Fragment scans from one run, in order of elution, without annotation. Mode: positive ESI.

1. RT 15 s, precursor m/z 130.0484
84.0404(53)
84.0763(17)
84.9553(7)
85.0243(16)
86.0929(8)
101.0078(11)
110.0099(11)
112.0843(21)
114.0893(25)
128.0176(8)
130.0486(100)

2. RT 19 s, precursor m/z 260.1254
98.9833(2)
116.0682(2)
132.0652(4)
143.0587(3)
146.0912(11)
148.1153(2)
157.1005(2)
165.0465(2)
166.0828(3)
195.0770(4)
196.0988(2)
199.0763(3)
199.1231(3)
200.1030(11)
214.0650(2)
226.1146(4)
241.1100(2)
242.1099(5)
243.1367(6)
244.1180(19)
256.0578(2)
260.1256(100)

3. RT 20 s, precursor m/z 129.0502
84.0396(16)
86.0915(7)
111.0665(7)
129.0518(100)

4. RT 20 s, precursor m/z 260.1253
115.0356(7)
116.0047(5)
129.0071(3)
143.0558(3)
145.1189(4)
146.0896(8)
147.0780(3)
147.1059(4)
162.1124(4)
165.0565(3)
169.0631(4)
182.0470(3)
216.0892(5)
216.1232(4)
218.0979(3)
230.1300(3)
236.9174(3)
243.1213(3)
244.0730(4)
244.1163(13)
245.1198(3)
260.1248(100)

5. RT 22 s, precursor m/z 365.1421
130.0380(3)
167.0723(3)
192.0320(6)
202.0885(4)
205.0230(3)
229.0292(5)
238.0920(3)
242.0418(4)
248.0500(5)
248.0829(4)
249.0097(3)
256.0696(3)
256.9051(4)
274.1207(3)
277.0747(3)
318.1616(4)
331.1115(3)
336.0739(3)
342.8871(3)
346.1465(3)
351.1208(4)
365.1394(100)

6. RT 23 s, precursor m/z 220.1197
111.0562(6)
148.0422(5)
152.0832(5)
156.1315(5)
160.9867(7)
168.0752(6)
173.1304(17)
184.1029(6)
192.9985(5)
200.9238(6)
201.1575(5)
204.0125(6)
208.0217(6)
208.0526(5)
214.9288(5)
220.1202(100)

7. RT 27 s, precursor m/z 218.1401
83.0441(6)
100.0722(6)
105.0324(16)
114.0672(8)
123.0400(8)
127.0568(5)
140.0706(8)
145.0100(5)
147.1211(5)
160.9885(15)
161.0257(6)
173.1125(8)
179.0143(7)
185.0195(7)
195.0194(6)
195.0508(13)
200.0690(4)
214.9668(5)
216.0244(7)
218.1408(100)

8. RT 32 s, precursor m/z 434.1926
120.0842(6)
169.1018(7)
239.1842(6)
253.1028(5)
257.2022(4)
284.0407(5)
290.0053(5)
325.0885(5)
336.1437(5)
360.1066(6)
362.0509(9)
371.0625(5)
374.0263(5)
376.1763(5)
391.1263(5)
395.1283(7)
413.9008(6)
414.1838(5)
419.1635(5)
432.1007(6)
432.1996(6)
434.1916(100)

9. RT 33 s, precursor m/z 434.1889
169.0974(8)
178.9924(6)
201.0547(6)
205.0795(4)
219.9485(4)
252.0590(4)
269.1949(4)
312.1207(4)
339.0012(4)
350.1176(4)
356.0113(4)
368.0042(5)
374.1678(8)
382.9945(4)
390.1790(4)
391.4814(4)
413.1276(4)
414.9095(4)
415.1690(4)
417.1906(6)
432.2533(4)
434.1912(100)

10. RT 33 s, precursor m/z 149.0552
102.0551(7)
102.9675(5)
104.9973(3)
105.0323(16)
118.9406(5)
130.0422(5)
132.0035(3)
139.0258(7)
149.0578(100)

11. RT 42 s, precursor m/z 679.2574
228.0370(9)
263.1059(5)
335.0927(6)
337.1057(61)
338.1038(7)
339.1101(4)
365.1393(100)
366.1406(23)
378.0195(5)
379.1493(5)
458.9520(5)
513.0721(5)
556.9881(5)
558.4117(5)
562.8925(6)
572.9011(5)
579.8530(5)
586.9874(6)
613.0586(7)
634.7914(6)
677.1648(5)
679.2573(4)

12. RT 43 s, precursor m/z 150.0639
84.9566(19)
105.0276(47)
110.0039(19)
115.0870(24)
131.9989(24)
150.0649(100)

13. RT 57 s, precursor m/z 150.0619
89.0559(20)
105.0331(33)
126.9995(39)
131.9245(22)
140.0213(24)
150.0595(100)

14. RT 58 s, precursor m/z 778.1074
157.0816(100)
372.1075(7)
491.0663(4)
513.0339(4)
516.1880(6)
522.5153(5)
523.8967(6)
524.1638(5)
530.1078(7)
530.7882(4)
541.8699(6)
565.5095(6)
570.9706(4)
580.8911(5)
612.9078(5)
622.0314(10)
659.9407(6)
662.8990(9)
676.0694(8)
680.0150(6)
713.9718(5)
726.7419(6)

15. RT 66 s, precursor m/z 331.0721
149.0589(100)
150.0564(6)
151.1747(2)
163.0750(3)
167.0018(3)
182.9484(2)
185.0108(18)
189.1623(5)
203.0210(12)
221.0347(14)
225.9519(4)
236.0936(2)
288.9338(3)
291.8953(3)
301.0071(2)
303.9047(4)
329.1966(3)

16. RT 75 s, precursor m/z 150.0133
89.9369(21)
105.0312(100)
127.0105(37)
130.9907(18)

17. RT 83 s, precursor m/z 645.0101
179.0974(24)
263.0992(30)
295.8576(42)
315.0989(27)
382.7196(21)
393.9478(34)
419.9271(19)
509.9967(25)
529.8726(27)
534.3709(18)
549.9968(20)
554.8600(27)
603.0076(25)
622.0504(19)
626.9811(27)
636.9448(21)
637.6292(36)
641.5048(46)
645.0193(100)

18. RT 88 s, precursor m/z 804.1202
181.0840(11)
182.0791(5)
183.0982(100)
184.1021(12)
185.0994(4)
337.1154(10)
467.4628(7)
510.9361(5)
553.9684(5)
588.5829(4)
601.7083(5)
602.0387(6)
640.9019(4)
641.0002(6)
644.0148(23)
644.0600(7)
677.9093(5)
677.9437(5)
685.0516(4)
705.9998(5)
753.9578(4)
761.5552(4)

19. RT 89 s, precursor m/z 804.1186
183.0548(2)
183.0990(100)
184.1003(15)
337.1726(4)
344.9500(4)
385.0056(3)
385.3753(4)
414.3492(4)
447.0039(4)
481.8441(2)
553.5218(4)
583.8967(3)
604.3735(3)
615.2991(2)
622.0312(3)
644.0134(15)
645.0170(10)
646.1170(3)
663.0803(3)
712.9615(2)
728.9768(3)
758.3977(3)

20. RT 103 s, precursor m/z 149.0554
105.0294(100)
130.0489(65)

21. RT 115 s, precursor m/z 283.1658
183.1124(17)
185.0835(7)
191.1792(6)
192.1028(7)
197.0092(14)
222.1116(8)
240.1445(11)
247.2370(7)
283.1655(100)

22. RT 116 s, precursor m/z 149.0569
88.0163(2)
105.0307(17)
120.9392(3)
126.0427(2)
131.0001(3)
132.0028(7)
149.0599(100)

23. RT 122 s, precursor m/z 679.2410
135.0007(3)
164.0737(4)
209.0968(3)
337.1060(38)
338.1133(5)
365.1361(100)
366.1401(20)
462.1590(3)
471.1737(3)
489.0526(4)
497.9640(4)
511.4144(4)
534.0403(3)
551.4271(3)
563.9039(3)
596.1097(5)
614.4943(3)
617.0975(4)
638.1799(5)
640.1310(5)
654.7625(4)
677.1558(3)

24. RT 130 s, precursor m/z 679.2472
221.1041(7)
272.0163(6)
316.0306(7)
328.1265(8)
337.1067(63)
338.1115(16)
339.1156(8)
345.7497(7)
361.2074(8)
364.9208(9)
365.1368(100)
366.1386(39)
372.9959(10)
422.0308(6)
468.9715(6)
505.1799(7)
523.7418(7)
545.1403(7)
570.0391(8)
581.3746(7)
659.2581(7)
662.1545(7)

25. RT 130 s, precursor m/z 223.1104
86.0908(5)
101.0602(6)
120.0863(8)
123.0515(5)
162.0908(6)
164.1328(6)
176.0730(10)
199.9955(3)
205.0969(7)
206.7642(8)
223.1075(100)

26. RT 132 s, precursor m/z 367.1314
86.0938(4)
138.0983(5)
141.0562(3)
187.1350(4)
213.0627(4)
221.8541(4)
231.0849(3)
233.1278(3)
235.9262(3)
236.0894(4)
241.2815(4)
251.0876(4)
278.0976(4)
296.1129(3)
301.0752(5)
321.1200(16)
324.9824(4)
330.0866(4)
333.0893(4)
347.1701(3)
350.2088(3)
365.1381(100)

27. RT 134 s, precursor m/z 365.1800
99.0442(14)
116.0729(17)
154.0728(17)
185.1314(10)
187.1409(11)
199.1952(11)
220.0647(12)
223.0997(10)
233.0814(14)
249.1407(22)
267.0669(10)
274.0181(10)
277.9907(10)
286.0596(12)
290.8849(11)
347.1631(35)
348.1715(18)
353.1475(14)
357.1252(10)
362.8530(15)
363.1626(46)
365.1770(100)

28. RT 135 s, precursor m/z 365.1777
109.0214(9)
132.0537(8)
147.0807(8)
178.0622(9)
179.0550(8)
180.0758(12)
217.1220(8)
223.1189(8)
224.0920(17)
251.0848(13)
298.1231(10)
302.1407(9)
313.9892(13)
315.8817(8)
323.2304(9)
334.7075(12)
347.1646(31)
354.1371(11)
356.6802(11)
363.1590(21)
363.1893(17)
365.1821(100)

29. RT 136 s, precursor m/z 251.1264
83.0183(6)
96.9938(6)
105.0343(6)
114.0535(8)
120.0797(5)
149.0540(5)
177.0061(7)
207.0598(7)
210.0939(11)
213.1512(7)
227.9868(5)
235.0766(5)
249.0816(4)
251.1259(100)

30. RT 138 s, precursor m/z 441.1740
149.0578(5)
153.0793(5)
185.0819(4)
248.0349(5)
251.1600(5)
252.1801(7)
279.1236(7)
281.1485(5)
303.9961(5)
337.0820(4)
338.0114(5)
341.1421(8)
347.1474(4)
350.1008(6)
355.1763(5)
361.0565(6)
383.1450(5)
426.1225(4)
431.1280(6)
439.2133(5)
439.2576(6)
441.1733(100)

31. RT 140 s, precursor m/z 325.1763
116.0670(6)
120.0827(7)
192.0669(5)
194.1115(7)
196.0922(15)
198.1226(8)
201.0921(6)
207.1098(11)
209.0789(6)
211.1333(6)
216.0688(9)
224.1093(7)
225.1208(20)
241.0341(7)
242.0820(5)
253.0556(7)
282.9126(5)
289.1954(6)
293.1004(6)
303.8304(12)
323.1965(10)
325.1792(100)

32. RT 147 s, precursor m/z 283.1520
105.0304(5)
124.1087(4)
124.9856(4)
137.0691(4)
163.0426(5)
172.0439(5)
180.0535(5)
185.0314(7)
188.1066(4)
191.1029(4)
231.1782(7)
237.0978(5)
251.0150(5)
255.9402(5)
259.0529(8)
261.1253(4)
263.2558(5)
265.1442(15)
266.1588(8)
271.0700(5)
281.1356(7)
283.1514(100)

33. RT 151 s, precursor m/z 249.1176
84.0846(34)
107.0459(37)
143.0769(42)
145.0229(42)
157.0585(47)
164.0189(44)
189.0877(35)
190.0950(29)
195.1033(32)
203.0758(26)
204.0810(66)
205.0844(100)
206.0799(34)
218.0964(34)
221.1291(52)
221.9278(58)
227.1013(50)
230.0522(32)
230.1459(32)
231.1263(35)
232.0036(56)
232.0913(31)

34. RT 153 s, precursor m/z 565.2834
249.0728(3)
249.1103(1)
253.1458(2)
265.1097(2)
276.1392(1)
328.1203(1)
336.1584(1)
337.1035(23)
338.0724(1)
338.1046(4)
339.1210(1)
365.0857(2)
398.8059(1)
449.0584(1)
478.1968(1)
509.2259(1)
527.1179(1)
527.1740(3)
528.1621(2)
563.1362(14)
563.2330(3)
565.2828(100)

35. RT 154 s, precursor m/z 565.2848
130.0857(6)
195.0896(5)
201.1233(5)
248.1085(5)
249.0764(14)
255.1043(5)
267.1570(7)
283.1575(9)
325.1377(5)
336.8339(5)
337.1106(43)
338.1129(7)
363.0978(4)
365.1298(6)
389.1474(5)
391.0754(5)
422.4797(5)
458.1230(5)
470.1882(5)
563.1688(19)
563.2085(8)
565.2820(100)

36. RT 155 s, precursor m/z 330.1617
105.0295(8)
149.0589(60)
151.0953(9)
166.0573(9)
175.1008(9)
176.0709(10)
185.0786(10)
225.1481(8)
237.0918(16)
251.0815(8)
255.1100(10)
269.1659(12)
272.1840(9)
272.2171(11)
273.1773(8)
276.0067(12)
283.1642(10)
286.1285(11)
295.1426(8)
305.1710(10)
308.1554(26)
330.1644(100)

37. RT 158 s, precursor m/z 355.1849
126.0908(5)
145.0998(3)
164.0727(4)
181.1311(4)
187.1198(4)
203.0428(4)
206.1259(4)
208.0568(4)
219.1068(4)
233.0610(5)
244.0743(6)
251.0692(4)
262.0286(4)
266.1491(4)
291.1353(4)
311.1205(12)
341.8230(5)
345.2188(4)
352.6783(14)
353.0957(4)
353.1792(9)
355.1868(100)

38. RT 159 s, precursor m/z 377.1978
89.0568(2)
149.0575(2)
181.0989(1)
188.0614(1)
188.0839(3)
195.0492(1)
196.0575(1)
208.0578(2)
217.9810(1)
224.0619(1)
258.0786(1)
292.1041(1)
318.0291(1)
339.2203(1)
352.6840(1)
361.1296(2)
366.2032(4)
366.7003(1)
374.6913(8)
375.1959(6)
375.6964(2)
377.1985(100)

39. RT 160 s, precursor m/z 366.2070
89.0575(100)
90.0564(29)
133.0856(49)
144.0732(29)
166.0915(27)
172.0868(28)
173.0692(26)
177.1120(37)
181.0962(26)
188.1009(23)
194.0966(24)
217.1017(61)
229.0785(24)
243.1060(56)
267.1102(25)
305.1457(44)
317.1601(62)
322.1720(26)
349.2012(35)
350.1822(32)
361.1874(51)
366.2072(74)

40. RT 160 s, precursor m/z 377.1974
87.0411(3)
89.0567(3)
112.9890(3)
127.0726(2)
133.0833(8)
170.0576(3)
188.0389(3)
223.0542(3)
272.1063(4)
302.0175(3)
306.0260(3)
306.1571(3)
307.0113(3)
311.0925(4)
321.3917(3)
328.1713(3)
330.1091(3)
333.1250(3)
358.1678(3)
366.2152(3)
375.1961(6)
377.1970(100)

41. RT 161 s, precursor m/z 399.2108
89.0568(2)
133.0862(2)
335.1860(1)
337.1107(1)
349.1816(1)
366.9988(1)
374.6929(1)
388.2202(2)
388.7239(1)
396.1988(1)
396.7024(8)
397.2018(3)
397.7028(1)
399.2110(100)

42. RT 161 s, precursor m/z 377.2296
87.0398(13)
89.0567(100)
101.0587(7)
107.0662(7)
117.0881(7)
133.0846(85)
134.0885(7)
145.0848(35)
161.0943(11)
177.1104(37)
189.1102(10)
195.1226(8)
214.1326(7)
233.1419(6)
239.1553(11)
263.1241(6)
283.1761(9)
308.1982(6)
327.2078(11)
333.2045(7)
341.1843(7)
374.6841(9)

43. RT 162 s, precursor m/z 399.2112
89.0571(3)
101.0574(1)
133.0851(1)
177.1128(1)
216.1165(1)
247.1405(1)
270.1479(1)
305.1660(1)
331.1227(1)
335.1866(1)
349.1845(1)
361.1900(1)
374.6947(1)
380.3502(1)
388.2204(1)
388.7141(2)
393.2047(1)
396.2027(2)
396.7032(7)
397.2011(2)
397.7088(1)
399.2106(100)

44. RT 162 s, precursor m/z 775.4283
89.0591(1)
175.1104(1)
180.1015(1)
204.0893(1)
234.1196(1)
265.1587(1)
277.1485(1)
322.2014(1)
403.2384(1)
444.7125(1)
522.2346(1)
551.9428(1)
577.2266(1)
715.1732(1)
715.5283(1)
754.4406(1)
756.4560(1)
767.2120(1)
771.4885(1)
772.2285(1)
772.5013(1)
775.4281(100)

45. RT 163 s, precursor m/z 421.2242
89.0554(2)
133.0838(2)
163.0732(1)
167.0691(3)
168.0717(1)
177.1117(1)
193.0870(1)
349.1885(1)
387.1800(1)
388.7303(1)
405.1870(1)
410.2347(2)
410.7335(1)
411.2307(1)
418.2184(2)
418.7167(7)
419.2224(2)
421.2242(100)

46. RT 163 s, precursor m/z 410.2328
87.0392(10)
89.0562(100)
90.0588(6)
133.0827(74)
134.0897(7)
144.0738(9)
145.0865(6)
150.0760(9)
172.0931(11)
177.1124(35)
203.1053(7)
217.1072(9)
247.1333(10)
261.1331(17)
305.1578(20)
317.1568(7)
349.1845(26)
361.1812(12)
388.2171(7)
393.2111(18)
405.2146(24)
410.2305(19)

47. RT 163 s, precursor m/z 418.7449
89.0569(99)
133.0840(100)
167.0698(18)
172.0897(15)
177.1123(23)
181.0963(13)
247.1337(36)
269.1468(19)
305.1540(16)
349.1874(22)
361.1830(19)
374.6911(20)
388.2129(14)
393.2113(45)
396.2011(29)
399.2430(24)
405.2069(21)
409.1888(19)
410.2307(95)
410.2733(14)
410.7445(23)
413.0739(14)

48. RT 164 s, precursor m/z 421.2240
133.0807(1)
145.0843(1)
167.0698(1)
177.1127(1)
203.0620(1)
203.1128(1)
205.0870(3)
217.0848(1)
235.0974(1)
265.1036(1)
331.1179(1)
383.1451(1)
393.2120(1)
401.1559(1)
410.2343(2)
410.7310(1)
418.2202(1)
418.7184(7)
419.2172(3)
419.2682(1)
419.7219(1)
421.2229(100)

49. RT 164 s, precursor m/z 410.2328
87.0415(13)
89.0555(100)
133.0858(51)
144.0711(10)
145.0807(16)
150.0757(14)
155.0983(10)
166.0903(16)
177.1090(26)
217.1050(23)
221.1491(14)
247.1376(18)
260.1431(10)
261.1363(14)
269.1442(11)
349.1825(34)
361.1880(32)
375.1403(10)
389.2200(12)
393.2108(25)
405.2207(27)
410.2374(27)

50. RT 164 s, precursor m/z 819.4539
134.0869(2)
145.0992(1)
233.1289(1)
239.0975(1)
278.1709(1)
283.1690(1)
368.7279(1)
395.1921(1)
433.7787(1)
438.0690(1)
643.1777(1)
663.0025(2)
707.2100(1)
723.4292(1)
770.7916(1)
777.4646(1)
798.4626(2)
814.2132(1)
815.5057(2)
816.5093(2)
817.4384(1)
819.4543(100)

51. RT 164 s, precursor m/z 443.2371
89.0564(2)
133.0828(1)
177.1124(1)
299.1414(1)
305.1571(1)
317.1515(1)
349.1858(1)
393.2082(1)
432.2421(2)
432.7469(2)
433.2454(1)
440.2259(4)
440.7311(9)
441.2330(4)
441.7308(1)
443.2372(100)

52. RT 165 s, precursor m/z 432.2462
89.0569(100)
101.0563(9)
133.0838(50)
134.0873(14)
166.0924(8)
177.1115(29)
189.1134(8)
216.1182(7)
217.1068(11)
247.1359(10)
261.1346(11)
291.1611(10)
305.1585(11)
349.1834(27)
350.1892(7)
361.1879(16)
362.1794(7)
393.2084(19)
394.2063(6)
405.2137(20)
421.7556(8)
432.2462(29)

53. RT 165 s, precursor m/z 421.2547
87.0416(11)
89.0565(69)
101.0580(8)
117.0693(4)
133.0839(100)
134.0876(6)
139.0838(5)
145.0827(10)
148.0889(4)
155.0975(5)
161.0946(6)
177.1114(29)
178.1196(6)
189.1125(6)
195.1213(7)
221.1394(8)
258.1603(5)
283.1743(5)
371.2256(5)
383.2276(5)
418.7213(11)
419.1992(9)

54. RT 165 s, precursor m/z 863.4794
133.0829(2)
177.1132(1)
267.1677(1)
297.1833(1)
337.1084(1)
357.1549(1)
388.6786(1)
504.1976(1)
507.5859(1)
587.1087(1)
603.2070(1)
625.6913(1)
716.1571(1)
721.5951(1)
793.2808(1)
842.5048(2)
843.4897(1)
859.5155(2)
860.4640(1)
860.5394(1)
861.2455(1)
863.4818(100)

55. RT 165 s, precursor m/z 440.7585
89.0564(53)
101.0541(16)
133.0848(68)
173.0782(12)
177.1112(20)
188.1049(11)
195.1221(20)
203.1074(10)
255.1303(13)
305.1563(15)
317.1523(21)
349.1853(29)
350.1850(12)
393.2093(29)
394.2226(12)
405.2159(12)
418.2145(18)
418.7174(35)
421.2591(28)
432.2477(100)
432.7491(36)
437.2332(20)

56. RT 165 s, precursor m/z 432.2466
87.0389(12)
89.0558(100)
101.0575(15)
133.0852(70)
134.0950(17)
145.0860(24)
166.0938(19)
177.1120(38)
181.0932(14)
203.1042(28)
216.1143(13)
217.1051(19)
221.1385(14)
261.1335(31)
283.1900(12)
291.1657(13)
305.1581(12)
349.1832(38)
361.1806(18)
393.2105(53)
405.2147(21)
406.2111(15)

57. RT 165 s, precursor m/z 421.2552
87.0409(21)
89.0560(100)
101.0565(15)
107.0672(8)
124.0794(8)
133.0839(99)
134.0844(8)
145.0850(20)
148.0911(12)
170.1051(11)
175.0819(8)
177.1116(41)
189.1121(12)
195.1206(17)
221.1329(21)
258.1537(8)
283.1776(14)
289.1715(7)
330.1169(9)
384.7067(11)
401.1574(9)
419.1612(25)

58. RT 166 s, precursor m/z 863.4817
308.1325(1)
374.2298(1)
404.8425(1)
412.1279(1)
552.3244(2)
611.1198(1)
618.3658(1)
622.0560(1)
634.7538(1)
646.4225(1)
658.4551(2)
673.2215(1)
708.7628(1)
753.1964(1)
763.3465(2)
785.6249(1)
842.5029(1)
848.3524(1)
859.5289(2)
860.2940(2)
860.5240(2)
863.4820(100)

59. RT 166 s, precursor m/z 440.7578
89.0562(92)
101.0582(11)
133.0843(100)
139.0896(14)
161.0987(11)
163.0776(12)
177.1139(17)
189.1116(13)
243.1613(12)
281.1342(15)
349.1776(19)
388.2141(11)
393.2149(24)
410.2366(15)
418.2116(17)
421.2523(18)
432.2473(47)
432.7549(23)
433.2487(20)
437.2263(14)
438.2311(11)
439.2360(12)

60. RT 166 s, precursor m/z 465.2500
89.0565(3)
133.0847(2)
145.0829(1)
177.1087(1)
247.1354(1)
305.1570(1)
393.2086(1)
405.2115(1)
437.2365(1)
440.2276(1)
449.2383(1)
454.2599(4)
454.7617(2)
455.2588(1)
462.2401(11)
462.7437(11)
463.2455(3)
463.7460(1)
465.2499(100)

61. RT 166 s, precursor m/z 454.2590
87.0407(8)
89.0565(100)
91.0625(7)
101.0596(9)
133.0840(94)
144.0776(15)
145.0853(9)
150.0768(8)
177.1120(27)
188.1038(8)
217.1034(12)
225.1209(15)
305.1548(17)
317.1566(9)
349.1833(10)
393.2098(31)
405.2107(13)
406.2156(7)
437.2344(23)
438.2417(8)
443.7702(8)
449.2373(17)

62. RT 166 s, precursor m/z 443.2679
87.0405(15)
89.0567(96)
90.0579(6)
99.0418(6)
101.0548(11)
133.0853(100)
134.0889(9)
139.0838(6)
145.0827(24)
155.1012(9)
175.0959(9)
177.1124(51)
183.1124(6)
189.1134(16)
214.1293(8)
221.1387(8)
239.1495(18)
339.1977(7)
371.2321(6)
415.2502(8)
427.2544(7)
440.2284(7)

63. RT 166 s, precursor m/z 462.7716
89.0565(58)
101.0571(7)
133.0855(48)
134.0901(11)
177.1110(18)
210.1249(8)
217.1076(10)
225.1196(10)
269.1437(8)
293.1570(7)
313.1825(9)
349.1862(15)
393.2130(20)
405.2042(12)
437.2443(14)
438.2555(10)
440.7258(10)
443.2750(11)
449.2355(10)
454.2572(100)
454.7611(52)
460.3044(8)

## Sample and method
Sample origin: Homo sapiens
Acquired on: maXis
Study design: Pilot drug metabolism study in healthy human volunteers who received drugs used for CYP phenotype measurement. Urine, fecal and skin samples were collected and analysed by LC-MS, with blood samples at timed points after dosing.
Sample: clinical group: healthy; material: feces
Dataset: DrugMetabolism
